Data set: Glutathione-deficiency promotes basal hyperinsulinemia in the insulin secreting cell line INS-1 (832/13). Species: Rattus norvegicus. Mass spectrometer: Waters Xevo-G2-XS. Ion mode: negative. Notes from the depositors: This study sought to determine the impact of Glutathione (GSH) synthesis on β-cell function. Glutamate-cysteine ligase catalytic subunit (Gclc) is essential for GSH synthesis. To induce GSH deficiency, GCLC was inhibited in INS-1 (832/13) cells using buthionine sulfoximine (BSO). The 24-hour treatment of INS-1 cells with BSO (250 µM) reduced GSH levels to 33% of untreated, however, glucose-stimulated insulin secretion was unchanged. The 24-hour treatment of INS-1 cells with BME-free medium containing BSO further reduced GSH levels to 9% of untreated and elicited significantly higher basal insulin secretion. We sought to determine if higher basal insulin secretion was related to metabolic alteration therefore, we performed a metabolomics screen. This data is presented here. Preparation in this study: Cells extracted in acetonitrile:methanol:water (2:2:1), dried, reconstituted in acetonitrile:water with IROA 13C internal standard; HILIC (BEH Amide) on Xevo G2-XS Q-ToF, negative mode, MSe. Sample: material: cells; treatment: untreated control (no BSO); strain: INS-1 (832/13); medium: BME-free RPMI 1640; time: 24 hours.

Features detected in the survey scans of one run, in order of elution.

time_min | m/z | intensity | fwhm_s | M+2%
2.85 | 885.851 | 1.4e4 | 5 | -
2.86 | 480.530 | 5.3e4 | 5 | -
2.86 | 911.567 | 2.7e4 | 8 | 18
2.86 | 480.710 | 1.5e4 | 5 | -
2.86 | 480.815 | 7.4e3 | 4 | -
2.86 | 530.532 | 5.3e4 | 3 | 6
2.86 | 871.544 | 1.5e4 | 7 | -
2.86 | 530.719 | 1.2e4 | 3 | -
2.86 | 503.292 | 1.1e4 | 6 | -
2.86 | 888.563 | 9.0e3 | 8 | -
2.86 | 473.144 | 6.3e3 | 8 | -
2.86 | 586.260 | 5.4e3 | 4 | -
2.87 | 162.272 | 2.1e4 | 4 | -
2.87 | 255.232 | 1.8e4 | 4 | -
2.87 | 262.084 | 6.9e3 | 10 | -
2.87 | 879.508 | 5.5e3 | 8 | -
2.87 | 524.511 | 7.4e3 | 3 | -
2.88 | 588.258 | 7.4e3 | 5 | 58
2.88 | 157.036 | 6.5e3 | 5 | -
2.88 | 782.501 | 6.0e3 | 12 | -
2.88 | 584.242 | 8.8e3 | 5 | -
2.88 | 237.090 | 7.2e3 | 19 | -
2.89 | 582.235 | 1.4e4 | 3 | -
2.89 | 857.817 | 1.1e4 | 5 | -
2.89 | 329.189 | 8.9e3 | 3 | -
2.90 | 855.504 | 3.5e4 | 7 | -
2.90 | 500.503 | 2.0e4 | 3 | -
2.90 | 516.286 | 1.5e4 | 4 | 35
2.90 | 466.295 | 1.6e4 | 6 | -
2.91 | 859.530 | 7.4e4 | 8 | -
2.91 | 560.236 | 1.1e4 | 3 | -
2.91 | 559.237 | 7.1e3 | 2 | -
2.91 | 278.937 | 5.5e3 | 4 | -
2.92 | 538.262 | 3.1e4 | 4 | 30
2.92 | 242.962 | 1.7e4 | 6 | -
2.92 | 574.226 | 6.1e3 | 5 | -
2.93 | 860.538 | 2.2e4 | 10 | -
2.93 | 330.918 | 7.5e3 | 41 | -
2.93 | 300.067 | 6.0e3 | 14 | -
2.93 | 478.515 | 8.0e3 | 5 | -
2.93 | 265.046 | 7.6e3 | 10 | -
2.93 | 574.218 | 6.1e3 | 4 | 67
2.94 | 498.261 | 8.9e3 | 4 | -
2.94 | 464.313 | 2.2e4 | 2 | -
2.94 | 536.248 | 1.6e4 | 4 | -
2.94 | 200.951 | 7.9e3 | 44 | -
2.95 | 502.274 | 5.9e4 | 3 | 26
2.95 | 602.301 | 1.4e4 | 2 | -
2.95 | 552.308 | 1.3e4 | 2 | -
2.95 | 241.964 | 7.9e3 | 30 | -
2.95 | 302.928 | 2.7e4 | 12 | -
2.95 | 604.309 | 8.9e3 | 3 | -
2.96 | 528.306 | 7.9e4 | 2 | -
2.96 | 462.298 | 1.8e4 | 2 | -
2.96 | 346.934 | 9.3e3 | 26 | -
2.96 | 345.938 | 7.0e3 | 28 | -
2.96 | 578.299 | 6.8e4 | 2 | 40
2.96 | 831.504 | 1.2e4 | 8 | -
2.97 | 476.277 | 4.0e4 | 3 | -
2.97 | 307.113 | 8.4e3 | 3 | -
2.97 | 298.069 | 6.9e3 | 7 | -
2.97 | 829.489 | 5.8e3 | 8 | -
2.97 | 232.076 | 7.9e3 | 11 | -
2.97 | 255.212 | 5.5e3 | 4 | -
2.98 | 833.520 | 3.6e4 | 8 | -
2.99 | 910.575 | 1.2e4 | 3 | -
2.99 | 310.093 | 7.6e3 | 12 | -
2.99 | 436.282 | 3.2e4 | 2 | 6
2.99 | 398.265 | 1.3e4 | 5 | -
3.00 | 242.962 | 1.6e4 | 3 | -
3.00 | 199.953 | 1.2e4 | 44 | -
3.00 | 510.233 | 9.6e3 | 4 | 38
3.00 | 224.951 | 7.2e3 | 35 | -
3.00 | 544.315 | 5.9e3 | 2 | -
3.00 | 494.323 | 6.6e3 | 2 | -
3.01 | 504.308 | 4.1e4 | 2 | -
3.01 | 554.300 | 3.7e4 | 2 | -
3.01 | 224.948 | 6.4e3 | 5 | -
3.01 | 950.576 | 1.1e4 | 2 | -
3.01 | 952.593 | 9.4e3 | 3 | 37
3.02 | 450.261 | 2.6e4 | 4 | -
3.02 | 926.575 | 1.5e4 | 3 | -
3.02 | 928.591 | 1.3e4 | 4 | 17
3.02 | 480.530 | 6.2e3 | 2 | -
3.03 | 805.487 | 6.6e3 | 8 | -
3.04 | 528.285 | 4.9e4 | 3 | -
3.04 | 924.562 | 1.3e4 | 3 | -
3.04 | 807.505 | 9.0e3 | 9 | -
3.04 | 387.167 | 5.5e3 | 8 | -
3.04 | 900.558 | 6.4e3 | 3 | 44
3.06 | 524.277 | 3.5e4 | 2 | -
3.06 | 292.206 | 6.0e3 | 4 | -
3.06 | 249.125 | 5.3e3 | 3 | -
3.06 | 257.924 | 1.6e4 | 31 | -
3.06 | 260.919 | 6.8e3 | 27 | -
3.07 | 242.962 | 1.5e4 | 14 | -
3.07 | 276.930 | 1.2e4 | 29 | -
3.07 | 406.901 | 7.6e3 | 28 | -
3.07 | 232.925 | 7.0e3 | 12 | -
3.07 | 558.230 | 5.3e3 | 3 | 47
3.07 | 405.905 | 5.3e3 | 27 | -
3.07 | 500.278 | 7.8e4 | 2 | -
3.07 | 380.905 | 1.4e4 | 30 | -
3.07 | 301.931 | 1.4e4 | 30 | -
3.07 | 296.099 | 1.1e4 | 6 | -
3.07 | 265.046 | 8.6e3 | 9 | -
3.07 | 303.928 | 5.7e3 | 20 | -
3.08 | 379.908 | 6.7e3 | 30 | -
3.08 | 838.557 | 6.9e3 | 7 | -
3.09 | 140.984 | 5.1e4 | 8 | -
3.09 | 302.956 | 3.4e4 | 4 | -
3.09 | 140.256 | 2.1e4 | 5 | -
3.09 | 304.951 | 6.8e3 | 6 | -
3.09 | 232.922 | 6.5e3 | 3 | -
3.09 | 262.084 | 5.5e3 | 3 | -
3.09 | 258.922 | 6.6e4 | 32 | -
3.09 | 95.933 | 2.2e4 | 8 | -
3.09 | 502.274 | 1.6e4 | 3 | 31
3.09 | 148.075 | 7.4e3 | 3 | -
3.10 | 478.291 | 4.8e4 | 2 | -
3.10 | 893.552 | 5.4e3 | 3 | -
3.11 | 356.914 | 5.6e3 | 33 | -
3.13 | 907.533 | 1.4e4 | 3 | -
3.13 | 869.553 | 1.0e4 | 3 | -
3.13 | 476.277 | 9.4e3 | 2 | -
3.13 | 867.539 | 7.4e3 | 3 | -
3.13 | 909.550 | 2.7e4 | 3 | -
3.13 | 302.929 | 2.7e4 | 3 | -
3.13 | 404.941 | 6.8e3 | 31 | -
3.14 | 452.275 | 4.0e4 | 2 | -
3.14 | 285.127 | 2.4e4 | 4 | -
3.14 | 911.565 | 1.6e4 | 3 | 20
3.14 | 883.836 | 8.1e3 | 2 | -
3.14 | 885.852 | 6.7e3 | 2 | -
3.14 | 943.495 | 6.7e3 | 3 | 43
3.14 | 979.466 | 5.1e3 | 3 | 70
3.14 | 235.077 | 1.2e4 | 3 | -
3.14 | 871.539 | 7.5e3 | 2 | 30
3.14 | 843.538 | 5.9e3 | 3 | -
3.15 | 881.520 | 5.4e4 | 2 | -
3.15 | 192.066 | 1.5e4 | 3 | -
3.15 | 262.088 | 9.2e3 | 11 | -
3.16 | 855.507 | 1.4e4 | 3 | -
3.16 | 450.261 | 7.7e3 | 3 | -
3.16 | 277.186 | 5.1e3 | 3 | -
3.16 | 345.087 | 1.5e4 | 6 | -
3.17 | 302.928 | 3.0e4 | 14 | -
3.17 | 189.033 | 6.1e3 | 3 | -
3.17 | 288.101 | 6.6e4 | 3 | 5
3.18 | 861.549 | 1.4e4 | 3 | -
3.19 | 398.265 | 1.1e4 | 2 | -
3.19 | 831.503 | 6.8e3 | 3 | -
3.19 | 224.067 | 6.3e3 | 3 | -
3.20 | 833.519 | 2.8e4 | 3 | -
3.20 | 258.056 | 7.2e3 | 1 | -
3.20 | 344.975 | 6.5e3 | 32 | -
3.20 | 327.264 | 7.3e3 | 4 | -
3.20 | 243.173 | 5.3e3 | 2 | -
3.21 | 402.042 | 7.1e3 | 7 | -
3.21 | 255.212 | 3.0e4 | 3 | -
3.21 | 254.209 | 1.7e4 | 3 | -
3.21 | 261.054 | 1.0e4 | 3 | -
3.22 | 807.503 | 1.0e4 | 3 | -
3.22 | 366.066 | 8.3e3 | 7 | -
3.22 | 303.928 | 5.3e3 | 12 | -
3.22 | 336.898 | 5.9e3 | 31 | -
3.23 | 277.186 | 1.6e4 | 2 | -
3.23 | 276.181 | 1.1e4 | 3 | -
3.23 | 232.925 | 8.1e3 | 10 | -
3.24 | 265.049 | 1.5e4 | 5 | -
3.26 | 473.143 | 1.2e4 | 2 | -
3.26 | 248.024 | 6.7e3 | 4 | -
3.27 | 266.034 | 1.0e4 | 6 | -
3.27 | 156.041 | 7.5e3 | 7 | -
3.28 | 312.910 | 8.7e3 | 3 | -
3.28 | 188.082 | 1.5e4 | 3 | -
3.28 | 282.956 | 6.2e3 | 30 | -
3.28 | 272.163 | 5.2e3 | 3 | -
3.29 | 387.165 | 2.3e4 | 2 | -
3.29 | 668.433 | 8.9e3 | 3 | -
3.29 | 343.176 | 7.3e3 | 3 | -
3.30 | 231.076 | 2.0e4 | 2 | -
3.30 | 388.105 | 9.5e3 | 3 | 38
3.30 | 308.138 | 2.3e4 | 3 | -
3.30 | 261.054 | 1.1e4 | 3 | -
3.31 | 227.066 | 5.6e3 | 3 | -
3.33 | 674.387 | 9.7e3 | 2 | -
3.34 | 134.883 | 7.6e3 | 26 | -
3.34 | 158.082 | 5.4e3 | 5 | -
3.34 | 514.283 | 6.3e4 | 2 | 7
3.35 | 485.090 | 1.2e4 | 2 | -
3.35 | 349.149 | 7.6e3 | 3 | -
3.36 | 277.104 | 1.1e4 | 6 | -
3.37 | 448.520 | 2.7e4 | 2 | -
3.37 | 237.090 | 1.2e4 | 6 | -
3.37 | 314.104 | 6.4e3 | 9 | -
3.37 | 448.693 | 6.0e3 | 1 | -
3.38 | 229.156 | 6.9e3 | 3 | -
3.38 | 238.186 | 2.1e4 | 2 | -
3.38 | 229.153 | 8.1e3 | 3 | -
3.38 | 745.364 | 7.3e3 | 2 | -
3.39 | 275.093 | 7.0e3 | 4 | -
3.39 | 307.195 | 1.6e4 | 3 | -
3.39 | 218.091 | 1.6e4 | 2 | -
3.39 | 365.162 | 1.3e4 | 2 | -
3.39 | 189.051 | 9.8e3 | 5 | -
3.39 | 293.150 | 8.7e3 | 3 | -
3.39 | 358.196 | 7.4e3 | 2 | -
3.39 | 306.193 | 6.3e3 | 3 | -
3.40 | 308.200 | 2.4e4 | 3 | -
3.40 | 260.069 | 1.6e4 | 3 | -
3.40 | 453.186 | 5.4e3 | 2 | -
3.40 | 359.170 | 2.0e4 | 2 | -
3.40 | 350.186 | 1.1e4 | 2 | -
3.40 | 699.216 | 5.5e3 | 2 | -
3.41 | 416.190 | 1.6e4 | 2 | -
3.41 | 257.142 | 9.9e3 | 2 | -
3.41 | 176.039 | 9.7e3 | 3 | -
3.41 | 270.218 | 7.9e3 | 2 | -
3.41 | 488.090 | 2.0e4 | 2 | -
3.41 | 297.074 | 1.9e4 | 2 | -
3.41 | 284.042 | 1.6e4 | 2 | -
3.41 | 265.046 | 1.4e4 | 2 | -
3.41 | 261.054 | 1.0e4 | 10 | -
3.41 | 313.235 | 7.4e3 | 3 | -
3.41 | 276.103 | 7.3e3 | 8 | -
3.41 | 178.017 | 6.2e3 | 2 | -
3.41 | 386.179 | 5.6e3 | 2 | -
3.42 | 225.172 | 6.7e4 | 2 | -
3.42 | 201.069 | 6.0e4 | 2 | 4
3.42 | 287.143 | 5.5e4 | 2 | -
3.42 | 124.989 | 4.6e4 | 2 | -
3.42 | 106.979 | 3.3e4 | 2 | -
3.42 | 224.168 | 2.8e4 | 2 | -
3.42 | 300.039 | 2.1e4 | 2 | -
3.42 | 79.956 | 1.8e4 | 2 | -
3.42 | 309.101 | 1.6e4 | 4 | -
3.42 | 181.027 | 1.5e4 | 2 | -
3.42 | 226.039 | 1.3e4 | 2 | -
3.42 | 227.066 | 1.2e4 | 4 | -
3.42 | 158.027 | 1.1e4 | 2 | -
3.42 | 256.119 | 1.1e4 | 1 | -
3.42 | 343.212 | 9.4e3 | 2 | -
3.42 | 180.032 | 8.9e3 | 2 | -
3.42 | 165.076 | 8.7e3 | 2 | -
3.42 | 124.006 | 8.5e3 | 2 | -
3.42 | 252.088 | 7.1e3 | 2 | -
3.42 | 223.164 | 6.1e3 | 2 | -
3.42 | 263.103 | 5.8e3 | 2 | -
3.42 | 231.041 | 5.2e3 | 2 | -
3.42 | 210.016 | 3.6e4 | 2 | -
3.42 | 137.985 | 1.1e4 | 2 | -
3.42 | 337.061 | 8.8e3 | 2 | -
3.43 | 197.956 | 2.5e4 | 3 | -
3.43 | 222.990 | 2.0e4 | 2 | -
3.43 | 302.927 | 1.6e4 | 3 | 14
3.43 | 293.180 | 1.3e4 | 3 | -
3.43 | 199.953 | 1.2e4 | 3 | -
3.43 | 221.128 | 9.3e3 | 3 | -
3.43 | 292.178 | 8.0e3 | 3 | -
3.43 | 154.946 | 7.8e3 | 16 | -
3.43 | 597.300 | 6.5e3 | 3 | -
3.43 | 257.924 | 3.1e4 | 3 | -
3.43 | 276.930 | 3.0e4 | 4 | -
3.43 | 259.921 | 2.2e4 | 3 | -
3.43 | 194.047 | 1.1e4 | 3 | -
3.43 | 243.134 | 8.9e3 | 3 | -
3.43 | 301.931 | 7.6e3 | 3 | -
3.43 | 252.940 | 6.9e3 | 3 | 38
3.43 | 275.933 | 6.5e3 | 5 | -
3.43 | 307.066 | 5.8e3 | 3 | -
3.43 | 242.959 | 5.1e3 | 2 | -
3.44 | 312.906 | 2.8e4 | 5 | 42
3.44 | 330.917 | 2.0e4 | 4 | 43
3.44 | 300.968 | 1.7e4 | 3 | -
3.44 | 214.913 | 1.5e4 | 4 | -
3.44 | 260.919 | 1.4e4 | 4 | -
3.44 | 373.101 | 9.7e3 | 14 | -
3.44 | 404.939 | 8.5e3 | 3 | -
3.44 | 442.140 | 7.6e3 | 28 | 45
3.44 | 400.102 | 7.6e3 | 11 | -
3.44 | 379.906 | 7.3e3 | 4 | -
3.44 | 282.956 | 7.0e3 | 3 | -
3.44 | 253.071 | 6.3e3 | 2 | -
3.44 | 234.926 | 5.6e3 | 5 | -
3.44 | 277.929 | 5.4e3 | 2 | -
3.44 | 329.922 | 5.2e3 | 4 | -
3.45 | 407.278 | 6.1e4 | 3 | 3
3.45 | 380.904 | 1.8e4 | 3 | 16
3.45 | 311.911 | 6.6e3 | 5 | -
3.45 | 277.090 | 5.6e3 | 3 | -
3.45 | 371.103 | 2.5e4 | 14 | -
3.45 | 232.925 | 1.6e4 | 7 | -
3.45 | 336.897 | 9.4e3 | 5 | -
3.45 | 501.201 | 8.6e3 | 3 | 88
3.46 | 172.956 | 8.3e3 | 15 | -
3.46 | 345.251 | 6.7e3 | 4 | -
3.46 | 540.176 | 6.2e3 | 17 | 41
3.46 | 219.045 | 2.6e4 | 3 | -
3.46 | 223.039 | 2.3e4 | 2 | -
3.47 | 249.054 | 4.1e4 | 3 | -
3.47 | 344.249 | 5.4e3 | 5 | -
3.47 | 182.011 | 7.9e3 | 2 | -
3.48 | 348.054 | 1.1e4 | 6 | -
3.48 | 325.193 | 7.4e3 | 3 | -
3.49 | 208.933 | 1.3e4 | 5 | -
3.49 | 164.837 | 1.3e4 | 9 | -
3.49 | 229.119 | 5.5e3 | 5 | -
3.49 | 222.076 | 2.2e4 | 4 | -
3.49 | 468.368 | 7.5e3 | 3 | -
3.49 | 119.035 | 6.6e3 | 20 | -
3.49 | 236.054 | 6.2e3 | 5 | -
3.49 | 166.834 | 5.6e3 | 27 | -
3.50 | 232.922 | 1.6e4 | 4 | -
3.50 | 159.844 | 8.3e3 | 8 | -
3.50 | 161.841 | 7.5e3 | 9 | -
3.50 | 210.931 | 5.7e3 | 5 | -
3.50 | 295.105 | 1.1e4 | 3 | -
3.51 | 328.162 | 7.2e3 | 4 | -
3.52 | 164.071 | 6.3e4 | 4 | -
3.52 | 155.910 | 2.5e4 | 5 | 79
3.52 | 330.168 | 2.5e4 | 4 | -
3.52 | 329.165 | 2.0e4 | 3 | -
3.52 | 221.058 | 7.9e3 | 2 | -
3.52 | 233.059 | 6.1e3 | 2 | -
3.52 | 176.070 | 5.6e3 | 5 | -
3.53 | 407.278 | 3.8e4 | 4 | 4
3.53 | 248.973 | 1.1e4 | 43 | -
3.53 | 249.145 | 1.1e4 | 3 | -
3.53 | 276.978 | 6.6e3 | 3 | -
3.54 | 207.161 | 3.9e4 | 3 | -
3.54 | 206.159 | 2.0e4 | 3 | -
3.54 | 597.181 | 1.7e4 | 6 | 42
3.54 | 325.199 | 1.1e4 | 3 | -
3.54 | 555.350 | 9.9e3 | 5 | -
3.54 | 252.442 | 8.2e3 | 1 | -
3.54 | 253.155 | 7.9e3 | 3 | -
3.54 | 182.930 | 7.3e3 | 2 | -
3.54 | 118.040 | 6.9e3 | 8 | -
3.54 | 190.285 | 6.5e3 | 5 | -
3.54 | 460.305 | 6.2e3 | 3 | -
3.54 | 197.128 | 5.6e3 | 3 | -
3.54 | 346.072 | 5.5e3 | 7 | -
3.54 | 205.157 | 5.3e3 | 4 | -
3.54 | 147.030 | 3.2e4 | 23 | -
3.54 | 134.893 | 6.8e3 | 15 | -
3.57 | 158.007 | 7.5e3 | 4 | -
3.57 | 642.362 | 6.1e3 | 4 | 9
3.58 | 212.339 | 5.2e3 | 47 | -
3.59 | 132.011 | 2.3e4 | 3 | -
3.59 | 270.972 | 1.4e4 | 3 | -
3.60 | 186.044 | 7.9e4 | 3 | -
3.60 | 89.023 | 1.6e4 | 3 | -
3.60 | 270.976 | 1.3e4 | 3 | -
3.60 | 221.013 | 8.0e3 | 3 | -
3.60 | 115.019 | 5.4e3 | 3 | -
3.62 | 214.071 | 1.9e4 | 48 | -
3.65 | 201.025 | 8.0e3 | 15 | -
3.67 | 267.063 | 2.8e4 | 5 | -
3.67 | 189.033 | 2.7e4 | 3 | -
3.67 | 155.045 | 2.1e4 | 3 | -
3.67 | 568.268 | 1.4e4 | 3 | -
3.67 | 207.113 | 8.4e3 | 4 | -
3.68 | 267.067 | 2.6e4 | 5 | -
3.68 | 570.278 | 7.2e3 | 4 | -
3.69 | 180.053 | 5.6e3 | 3 | -
3.70 | 619.290 | 8.2e3 | 3 | 16
3.70 | 544.267 | 5.7e3 | 4 | -
3.70 | 258.918 | 5.1e3 | 2 | -
3.70 | 269.108 | 6.2e3 | 2 | -
3.71 | 524.299 | 3.9e4 | 3 | -
3.72 | 599.319 | 7.0e3 | 3 | 9
3.72 | 431.229 | 7.1e3 | 3 | -
3.73 | 522.284 | 1.0e4 | 4 | -
3.73 | 195.810 | 6.4e3 | 24 | -
3.73 | 215.069 | 5.3e3 | 5 | -
3.74 | 130.086 | 1.8e4 | 6 | -
3.74 | 142.050 | 1.2e4 | 4 | -
3.75 | 189.039 | 1.7e4 | 3 | -
3.75 | 174.077 | 1.5e4 | 3 | -
3.76 | 197.806 | 8.4e3 | 24 | -
3.76 | 303.018 | 6.5e3 | 3 | 38
3.76 | 436.104 | 5.4e3 | 4 | -
3.76 | 201.068 | 2.1e4 | 3 | -
3.76 | 167.082 | 8.0e3 | 3 | -
3.78 | 267.063 | 1.9e4 | 2 | -
3.79 | 213.077 | 5.1e4 | 56 | -
3.79 | 212.223 | 2.2e4 | 49 | -
3.80 | 262.091 | 2.8e4 | 4 | -
3.81 | 643.288 | 6.5e3 | 3 | -
3.81 | 235.039 | 2.3e4 | 3 | -
3.84 | 599.320 | 7.3e4 | 3 | 6
3.85 | 227.103 | 6.3e3 | 3 | -
3.85 | 236.133 | 2.0e4 | 3 | -
3.86 | 237.138 | 4.0e4 | 3 | -
3.86 | 597.303 | 3.9e4 | 3 | -
3.87 | 215.080 | 1.3e4 | 4 | -
3.88 | 167.011 | 1.2e4 | 3 | -
3.88 | 526.286 | 5.8e3 | 6 | -
3.90 | 619.288 | 7.3e4 | 2 | -
